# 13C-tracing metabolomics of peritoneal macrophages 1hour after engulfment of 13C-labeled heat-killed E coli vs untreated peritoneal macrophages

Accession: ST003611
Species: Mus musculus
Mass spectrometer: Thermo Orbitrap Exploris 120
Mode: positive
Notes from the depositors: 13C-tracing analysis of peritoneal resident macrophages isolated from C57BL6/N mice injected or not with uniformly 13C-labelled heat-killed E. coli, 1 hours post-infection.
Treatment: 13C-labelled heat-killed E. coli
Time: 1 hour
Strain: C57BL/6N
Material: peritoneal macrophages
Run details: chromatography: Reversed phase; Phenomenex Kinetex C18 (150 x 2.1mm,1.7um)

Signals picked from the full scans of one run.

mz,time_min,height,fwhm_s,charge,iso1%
702.214,2.31,1.3e5,3,1,60
411.740,2.31,6.3e4,5,-,-
101.035,2.32,9.3e5,1,-,-
162.104,2.32,4.4e5,2,-,-
123.079,2.32,2.9e5,2,-,-
95.061,2.32,2.0e5,2,-,-
125.071,2.32,1.5e5,2,-,-
96.068,2.32,1.0e5,2,-,-
265.144,2.32,9.1e4,1,-,-
137.082,2.32,8.8e4,4,-,-
108.068,2.32,8.5e4,2,-,-
117.066,2.32,7.5e4,2,-,-
335.219,2.32,5.1e5,2,1,17
664.464,2.32,2.1e5,1,1,40
288.199,2.32,2.0e5,2,-,-
669.419,2.32,1.3e5,1,-,-
795.069,2.32,5.8e4,5,-,-
365.136,2.33,6.7e5,2,1,20
401.341,2.33,5.5e5,3,1,30
209.154,2.33,4.8e5,2,-,-
615.455,2.33,4.4e5,3,2,69
620.437,2.33,2.6e5,1,-,-
625.393,2.33,1.6e5,1,-,-
163.075,2.33,1.3e5,2,-,-
330.264,2.33,1.2e5,3,-,-
111.522,2.33,1.1e5,5,-,-
145.122,2.33,9.9e4,1,-,-
770.061,2.33,7.6e4,10,-,-
311.219,2.34,5.2e5,2,1,16
576.411,2.34,3.3e5,2,1,34
581.366,2.34,1.8e5,1,-,-
620.411,2.34,1.5e5,3,2,84
289.237,2.34,1.5e5,1,-,-
334.295,2.34,1.4e5,2,-,-
609.340,2.34,9.4e4,1,-,-
640.536,2.34,8.1e4,7,-,-
645.492,2.34,8.1e4,7,-,-
197.154,2.34,8.0e4,1,-,-
445.256,2.34,7.0e4,1,-,-
617.933,2.34,5.2e5,3,2,68
444.309,2.34,5.2e5,1,-,-
532.385,2.34,3.6e5,1,-,-
537.340,2.34,2.4e5,1,1,26
385.333,2.34,1.0e5,13,-,-
406.338,2.34,7.9e4,14,-,-
746.511,2.34,6.0e4,19,-,-
282.279,2.34,3.9e5,5,1,21
383.204,2.34,3.4e5,2,-,-
493.314,2.34,3.0e5,2,1,30
763.600,2.34,1.2e5,4,-,-
361.222,2.34,9.0e4,2,-,-
221.154,2.35,1.0e6,1,1,13
80.037,2.35,3.6e5,98,-,-
449.287,2.35,3.2e5,2,1,24
488.358,2.35,2.3e5,2,-,-
616.460,2.35,1.7e5,3,-,-
322.272,2.35,1.1e5,5,-,-
556.304,2.35,6.1e4,2,-,-
384.827,2.35,5.8e4,14,-,-
153.113,2.35,7.0e5,1,-,-
151.098,2.35,4.3e5,2,-,-
405.261,2.35,3.4e5,1,1,24
155.129,2.35,3.3e5,2,-,-
163.098,2.35,3.2e5,2,-,-
165.113,2.35,3.1e5,1,-,-
167.129,2.35,3.0e5,1,-,-
444.332,2.35,2.3e5,1,-,-
572.437,2.35,2.1e5,1,-,-
149.082,2.35,2.1e5,2,-,-
194.140,2.35,2.0e5,1,-,-
169.145,2.35,1.9e5,3,-,-
152.118,2.35,1.6e5,2,-,-
178.109,2.35,1.6e5,1,-,-
765.527,2.35,1.5e5,13,-,-
400.306,2.35,1.5e5,1,-,-
161.082,2.35,1.4e5,6,-,-
179.093,2.35,1.4e5,4,-,-
179.129,2.35,1.3e5,4,-,-
150.103,2.35,1.2e5,3,-,-
154.134,2.35,1.0e5,3,-,-
228.232,2.35,9.9e4,4,-,-
127.087,2.35,5.9e4,3,-,-
126.103,2.36,1.2e6,1,-,-
101.071,2.36,1.2e6,1,-,-
99.056,2.36,1.1e6,1,-,-
97.076,2.36,1.0e6,1,-,-
113.071,2.36,1.0e6,1,-,-
111.092,2.36,9.8e5,1,-,-
112.087,2.36,7.2e5,1,-,-
122.071,2.36,4.4e5,1,-,-
74.060,2.36,4.3e5,1,-,-
99.092,2.36,3.9e5,1,-,-
88.076,2.36,3.8e5,96,-,-
140.082,2.36,3.6e5,1,-,-
86.080,2.36,3.2e5,1,-,-
129.066,2.36,2.8e5,1,-,-
113.108,2.36,2.5e5,2,-,-
138.103,2.36,2.5e5,1,-,-
136.087,2.36,2.4e5,1,-,-
131.082,2.36,2.3e5,1,-,-
361.235,2.36,1.8e5,1,-,-
95.061,2.36,1.8e5,1,-,-
103.087,2.36,1.7e5,1,-,-
76.039,2.36,1.7e5,1,-,-
84.064,2.36,1.7e5,1,-,-
140.118,2.36,1.5e5,1,-,-
142.098,2.36,1.5e5,1,-,-
72.081,2.36,1.5e5,1,-,-
70.065,2.36,1.5e5,1,-,-
109.076,2.36,1.4e5,1,-,-
577.393,2.36,1.4e5,1,-,-
705.589,2.36,1.4e5,11,-,-
115.087,2.36,1.4e5,1,-,-
125.107,2.36,1.2e5,3,-,-
167.093,2.36,1.1e5,2,-,-
114.103,2.36,1.0e5,1,-,-
138.066,2.36,8.4e4,4,-,-
356.280,2.36,8.1e4,1,-,-
593.442,2.36,4.9e5,3,2,63
528.411,2.36,2.9e5,2,1,31
598.398,2.36,2.1e5,2,2,63
533.366,2.36,1.9e5,1,-,-
233.190,2.37,1.5e5,1,-,-
707.915,2.37,7.6e4,1,-,-
705.437,2.37,7.2e4,1,-,-
136.022,2.37,6.1e4,29,-,-
595.920,2.37,5.5e5,3,2,76
484.385,2.37,5.2e5,2,1,24
489.340,2.37,3.2e5,2,-,-
685.902,2.37,1.1e5,1,2,89
683.424,2.37,8.6e4,1,-,-
445.314,2.38,7.1e5,1,1,22
440.358,2.38,6.5e5,1,1,25
149.023,2.38,5.9e5,2,-,-
205.086,2.38,1.6e5,1,-,-
661.411,2.38,8.6e4,1,2,79
112.520,2.38,6.3e4,7,-,-
768.554,2.38,1.2e6,31,-,-
396.332,2.38,8.2e5,2,1,22
764.523,2.38,3.5e5,12,-,-
731.542,2.38,3.2e5,44,-,-
174.128,2.38,1.5e5,93,-,-
641.876,2.38,1.5e5,2,2,51
663.889,2.38,1.3e5,1,2,84
407.847,2.38,1.2e5,12,-,-
424.363,2.38,1.2e5,1,-,-
379.305,2.38,1.2e5,1,-,-
291.229,2.38,9.8e4,1,-,-
639.398,2.38,9.4e4,1,2,94
269.247,2.38,7.8e4,1,-,-
784.076,2.38,6.0e4,8,-,-
335.279,2.38,3.3e5,2,-,-
258.243,2.38,8.5e4,3,-,-
352.306,2.39,5.9e5,2,1,18
99.056,2.39,3.9e5,1,-,-
380.337,2.39,1.4e5,2,-,-
617.385,2.39,1.0e5,2,2,60
291.253,2.39,4.3e5,2,-,-
308.280,2.39,3.7e5,2,1,18
783.069,2.39,1.5e5,23,-,-
336.311,2.39,1.5e5,1,-,-
619.862,2.39,1.4e5,2,2,60
388.394,2.39,1.2e5,2,-,-
482.813,2.39,1.2e5,2,-,-
595.372,2.39,9.6e4,1,-,-
573.907,2.40,6.6e5,3,2,63
571.429,2.40,5.1e5,3,2,62
467.102,2.40,3.4e5,5,1,33
343.148,2.40,2.6e5,1,-,-
321.167,2.40,2.3e5,2,-,-
576.385,2.40,2.3e5,3,2,75
445.120,2.40,1.9e5,4,-,-
269.208,2.40,1.6e5,2,-,-
597.849,2.40,1.2e5,1,2,83
573.358,2.40,6.7e4,1,2,89
371.277,2.40,5.8e4,7,-,-
456.367,2.40,1.5e5,1,-,-
454.361,2.40,1.2e5,1,-,-
575.836,2.40,1.0e5,1,2,74
456.405,2.40,9.3e4,2,-,-
478.349,2.40,6.0e4,1,-,-
463.277,2.40,5.8e4,1,-,-
111.522,2.41,1.1e5,4,-,-
553.823,2.41,1.1e5,1,-,-
460.800,2.41,1.0e5,2,-,-
786.506,2.41,6.1e4,10,-,-
235.169,2.41,2.4e5,1,-,-
748.583,2.41,7.5e4,2,-,-
375.121,2.42,3.4e5,2,-,-
353.139,2.42,1.5e5,2,-,-
371.183,2.42,2.3e5,1,-,-
195.174,2.42,9.8e4,2,-,-
810.558,2.42,7.8e4,2,-,-
163.098,2.43,4.0e5,1,-,-
766.539,2.43,3.0e5,15,1,57
161.082,2.43,1.5e5,1,-,-
110.522,2.43,1.4e5,5,-,-
138.066,2.43,1.1e5,1,-,-
125.071,2.43,1.0e5,4,-,-
148.087,2.43,7.9e4,3,-,-
